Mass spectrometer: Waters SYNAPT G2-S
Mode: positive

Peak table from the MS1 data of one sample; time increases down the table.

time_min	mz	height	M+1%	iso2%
14.01	220.925	4.0e2	-	-
14.01	193.939	3.9e2	-	-
14.01	226.396	3.8e2	-	-
14.01	183.931	2.6e2	-	-
14.01	118.066	1.7e2	-	-
14.09	392.814	7.0e2	-	-
14.09	128.971	5.7e2	-	-
14.09	252.898	4.5e2	-	-
14.09	110.961	4.5e2	-	-
14.09	160.965	4.3e2	-	-
14.09	414.274	4.1e2	-	-
14.09	189.936	3.5e2	-	-
14.09	409.760	3.3e2	-	-
14.15	192.930	7.1e2	-	-
14.15	220.931	4.6e2	-	-
14.15	131.969	3.8e2	-	-
14.15	178.910	3.3e2	-	-
14.15	153.066	2.1e2	-	-
14.15	216.873	1.5e2	-	-
14.22	389.813	4.8e2	-	-
14.22	322.890	3.9e2	-	-
14.22	288.923	3.8e2	-	-
14.22	210.408	2.8e2	-	-
14.22	129.015	1.6e2	-	-
14.34	191.933	1.2e3	-	-
14.34	255.944	3.7e2	-	-
14.34	173.985	3.3e2	-	-
14.34	244.916	2.7e2	-	-
14.34	404.776	1.4e2	-	-
14.34	140.989	1.1e2	-	-
14.42	194.938	6.9e2	-	-
14.42	165.923	3.9e2	-	-
14.42	447.803	2.5e2	-	-
14.42	116.928	2.5e2	-	-
14.42	136.922	2.3e2	-	-
14.42	373.815	1.8e2	-	-
14.42	154.967	1.5e2	-	-
14.55	412.795	2.3e2	-	-
